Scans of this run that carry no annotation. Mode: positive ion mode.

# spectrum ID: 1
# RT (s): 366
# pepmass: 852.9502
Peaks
380.3052	4
398.3058	21
399.3013	4
706.3954	100
707.4240	36
708.3888	11

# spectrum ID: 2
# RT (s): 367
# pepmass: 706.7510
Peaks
380.2735	4
398.3200	56
399.2741	15
560.3433	100
561.3005	34
562.3511	8

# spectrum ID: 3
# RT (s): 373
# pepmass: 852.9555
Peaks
398.3079	22
399.3492	6
561.3229	3
706.4177	100
707.3934	44
708.4475	10

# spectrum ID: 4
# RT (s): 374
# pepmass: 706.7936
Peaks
357.1483	4
366.3010	4
371.1517	4
380.1858	6
385.2055	5
387.1868	5
398.2955	49
399.2951	13
400.3070	4
560.3460	100
561.3619	39
562.3762	4

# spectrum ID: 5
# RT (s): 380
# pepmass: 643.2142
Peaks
196.1066	26
214.0947	26
284.9866	80
320.0743	67
321.1183	64
344.0785	51
345.0268	100
421.2079	20
528.1941	18
537.3303	26
556.2250	38
561.5535	18
580.7402	19
599.1987	62
600.2794	41
623.3016	16
623.9815	17
624.2562	45
625.0798	48
625.2991	16
626.1321	30
641.3369	43

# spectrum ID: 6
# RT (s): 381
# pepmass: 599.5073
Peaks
449.2281	4
493.8050	4
511.2690	5
513.2545	5
519.1710	4
520.8344	4
536.0797	8
537.2189	7
538.0327	5
545.0425	31
546.1641	12
552.5543	4
553.1378	5
553.8474	4
555.1462	16
556.2407	4
563.0480	54
564.0671	35
579.9454	11
580.1351	6
581.0366	100
582.0248	35

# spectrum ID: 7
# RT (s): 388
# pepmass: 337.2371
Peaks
132.0601	4
133.0320	6
146.0406	3
162.0968	4
174.0454	4
190.0527	8
192.0736	6
203.0500	6
207.0357	35
208.0235	6
217.0259	7
221.0480	8
222.0277	89
223.0158	11
277.0447	18
291.0711	12
305.0333	7
319.0786	100
320.0661	14

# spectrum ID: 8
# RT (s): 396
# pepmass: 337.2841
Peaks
132.0414	7
146.0837	4
160.0967	4
162.0582	4
174.0065	4
190.0704	7
192.0409	6
202.9720	4
207.0372	34
208.0799	5
217.0573	7
221.0128	7
222.0545	100
223.0197	10
276.7062	7
276.9957	20
288.0911	5
291.0858	16
292.0356	4
305.0163	7
319.0579	99
320.0745	21

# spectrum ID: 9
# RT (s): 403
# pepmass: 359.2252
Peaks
136.9154	11
145.0175	10
153.0735	14
153.9653	26
165.9810	9
192.0092	12
201.9923	11
207.0327	43
237.0783	18
241.0072	9
256.9059	10
295.0150	13
299.0209	11
310.0743	100
311.0116	25
313.0858	14
327.0805	11
331.1179	9
339.1454	16
340.1508	15
341.1636	29
342.1255	10

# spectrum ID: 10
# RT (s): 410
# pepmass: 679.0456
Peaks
269.1014	3
330.0752	6
341.1340	10
343.0705	100
344.0524	19
359.0760	81
360.0664	7
507.1978	5
564.1391	4
615.1630	13
616.1429	7
634.1196	4
637.1794	4
641.1574	3
645.2334	3
659.2418	9
660.1813	10
661.1639	8
677.4189	5

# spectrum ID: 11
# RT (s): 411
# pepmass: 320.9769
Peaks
162.0332	6
175.0550	3
190.0348	8
201.0188	6
213.0286	9
214.0149	4
218.9789	5
222.0467	100
222.9923	8
229.0685	13
233.0877	4
241.0378	31
241.9639	3
243.0435	5
261.0022	6
271.0625	8
272.0194	4
288.0413	9
289.0322	11
290.0693	11
291.0891	4
301.0807	11

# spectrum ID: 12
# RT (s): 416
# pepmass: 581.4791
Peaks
269.0341	11
341.0796	26
357.0897	25
358.0733	5
499.1183	20
500.1387	11
501.1165	11
517.1064	20
518.1396	7
519.1078	7
527.0764	74
528.0760	35
529.0986	15
535.0643	11
536.1885	5
545.0846	99
546.0519	20
547.0734	49
563.0515	100
563.6312	5
564.0516	20
565.0770	18

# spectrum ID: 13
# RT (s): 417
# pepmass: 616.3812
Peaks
207.0329	11
223.0123	6
331.0747	20
347.0768	14
357.1165	3
527.0516	5
528.1515	5
545.0529	9
546.0646	9
553.0218	10
563.0921	56
564.0714	24
565.0358	4
581.0276	100
581.4288	5
582.0045	32
583.0756	6
597.0315	5
599.0863	4

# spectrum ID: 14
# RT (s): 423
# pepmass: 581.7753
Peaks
341.0598	3
357.0837	4
405.1316	3
423.0482	3
501.0987	10
511.0853	13
517.0815	11
519.1392	9
527.0938	17
528.0941	7
529.0779	30
535.1360	4
545.0580	18
546.1105	9
547.0675	68
563.0546	23
564.0831	9
565.0886	100

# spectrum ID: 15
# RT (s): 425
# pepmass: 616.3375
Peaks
207.0365	9
281.0977	7
309.1748	6
320.0900	6
331.0370	9
332.0687	9
347.0370	6
456.0940	7
527.1252	7
552.7750	6
561.0637	7
563.0391	38
564.0562	20
578.9019	28
580.0048	17
581.0178	89
582.1290	14
582.4023	6
597.0190	100
597.3923	9
598.0028	34
598.9951	13

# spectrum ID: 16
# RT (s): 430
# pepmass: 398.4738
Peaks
143.0741	40
144.0218	32
157.1297	100
206.1505	34
211.1514	56
239.9124	51
253.2016	60
295.0160	45
320.0537	38
327.2434	79
352.0226	33
354.1806	35
355.0926	34
362.1402	39
379.2545	56
381.2386	85
382.1031	82
382.3065	65
382.4273	35
383.0956	40
383.3312	35
396.2402	48

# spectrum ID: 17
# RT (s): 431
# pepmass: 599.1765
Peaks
207.0239	18
272.9279	11
303.1465	11
351.0966	9
356.1417	20
359.0213	14
467.0845	9
529.0695	57
545.1224	13
547.0959	15
553.2657	10
555.2356	15
561.9641	10
563.0663	39
564.0432	16
565.0658	100
579.0489	9
579.9848	22
580.2485	13
581.0147	58
582.0385	31
583.0370	21

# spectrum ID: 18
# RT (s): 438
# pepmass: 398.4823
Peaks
159.0853	14
230.9149	11
253.1402	13
269.0988	17
287.1583	15
297.1110	16
298.1299	12
301.1678	14
310.1039	11
320.0156	17
327.1525	11
339.1899	35
350.8423	14
351.1099	23
351.9981	14
361.2072	46
362.1082	13
379.1973	100
380.1291	31
381.1516	36
383.2444	25
388.1407	21

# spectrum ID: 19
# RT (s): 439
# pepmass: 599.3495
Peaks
219.0605	4
301.0087	6
375.0951	5
467.2530	4
519.1015	6
527.0889	5
529.0949	6
535.1417	4
538.0718	4
545.0428	10
547.1166	8
555.2478	6
561.9818	5
563.0240	29
564.0107	9
564.9048	7
565.1192	14
571.3176	4
580.0621	13
581.0717	100
582.0266	14
583.0464	10

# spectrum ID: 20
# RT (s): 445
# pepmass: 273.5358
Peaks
144.0418	16
150.0218	4
170.0009	4
170.9921	4
185.1082	23
186.0249	6
198.1277	5
199.0662	26
200.1169	5
203.0514	100
204.1461	10
212.1163	6
217.0583	4
227.0214	8
229.1398	6
231.0121	4
241.0865	5
244.0969	6
254.1595	9
255.0646	89
256.0514	22
257.0995	9

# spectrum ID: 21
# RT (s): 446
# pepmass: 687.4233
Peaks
493.2033	12
512.2042	6
529.0444	8
555.1225	6
565.0280	8
575.8662	7
581.2781	9
599.2991	11
600.1986	15
601.2927	8
606.8770	8
625.0739	11
639.2554	7
643.2539	27
649.1252	11
651.1150	12
666.9824	8
667.3881	7
668.3422	44
669.3029	100
669.7117	6
670.3428	31

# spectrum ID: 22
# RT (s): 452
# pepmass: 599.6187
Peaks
338.9940	10
339.9902	5
359.0660	12
375.0986	4
501.0742	4
519.0485	6
520.1150	5
529.0522	9
537.1083	6
544.9156	6
545.9874	6
547.0565	12
555.2532	11
563.0904	100
564.0056	26
565.0615	33
566.0488	9
579.9889	7
580.3987	4
581.0767	94
582.0860	19
583.0568	61

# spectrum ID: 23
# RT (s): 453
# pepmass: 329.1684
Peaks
213.1058	12
217.0840	10
225.1059	24
227.1046	12
229.0766	9
237.1396	9
239.1891	11
241.1564	11
251.1530	11
255.1116	15
257.1310	35
263.2036	11
265.1180	23
267.1213	9
269.1490	14
281.1273	18
283.1537	29
291.1445	10
293.1245	25
309.1155	42
310.1727	17
311.1574	100

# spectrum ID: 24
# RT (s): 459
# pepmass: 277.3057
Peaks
105.0896	14
119.1066	14
121.1134	42
133.0907	18
135.1195	34
147.0567	19
149.1142	64
159.0759	22
161.1219	30
163.1186	47
175.1226	21
185.0772	16
189.0981	19
195.0424	14
203.1190	20
217.2292	14
221.1671	15
231.2058	21
235.1158	21
241.1675	61
242.1142	19
259.1751	100

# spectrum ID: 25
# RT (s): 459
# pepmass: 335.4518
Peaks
299.1795	13
317.1662	100
318.1786	16

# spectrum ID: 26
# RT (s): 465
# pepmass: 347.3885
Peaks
173.1286	5
197.1396	4
201.0833	5
203.1069	3
211.1120	8
213.1470	4
229.1131	6
231.1210	11
239.1209	8
251.1670	4
257.1168	100
258.1143	19
265.1739	10
269.1423	11
275.1242	10
283.2000	4
293.1149	10
294.1470	3
311.1497	60
312.1724	15
329.1640	75
330.1470	14

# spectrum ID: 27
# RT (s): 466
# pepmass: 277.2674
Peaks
107.0956	25
119.1567	18
121.1168	42
135.1206	63
147.1094	22
149.1374	99
159.1233	39
161.0899	27
163.1219	39
173.0782	29
177.0964	24
179.0869	23
185.1183	19
189.0968	19
217.1362	31
221.1113	23
231.1889	20
235.1021	25
239.0980	23
241.1428	70
257.1195	59
259.1484	100

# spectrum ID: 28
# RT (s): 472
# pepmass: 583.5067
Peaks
529.0767	19
530.1016	10
547.0984	76
548.0717	25
549.0756	5
565.0778	100
566.0712	22
566.9836	3

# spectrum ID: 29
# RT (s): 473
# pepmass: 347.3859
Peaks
171.0912	4
187.1085	5
201.0554	5
225.1884	6
227.1104	5
229.0225	4
231.1451	8
239.1009	7
241.1550	5
243.1945	4
257.1137	76
258.0933	7
265.1486	13
269.0839	6
275.1976	10
283.1794	9
293.1703	21
311.1688	82
312.0798	7
328.1243	8
329.1586	100
330.1705	6

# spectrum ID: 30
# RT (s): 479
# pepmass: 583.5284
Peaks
511.0877	7
512.1979	4
529.1055	52
530.1056	24
531.0634	5
547.0978	81
548.0608	34
549.0465	7
565.0544	100
565.5916	3
566.0651	26
567.0648	6

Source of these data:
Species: Fungi
Acquired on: amaZon X
Study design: Crude extracts of many fungal strains isolated from plant root endosphere were profiled by UPLC-ESI-MS/MS for chemotaxonomy. Each run is a different strain in pure culture.
Preparation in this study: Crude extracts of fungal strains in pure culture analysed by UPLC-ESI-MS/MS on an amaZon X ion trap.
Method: UPLC-ESI-MS/MS, amaZon X
Setting: root endosphere isolate
Material: crude extract of pure fungal culture
Title: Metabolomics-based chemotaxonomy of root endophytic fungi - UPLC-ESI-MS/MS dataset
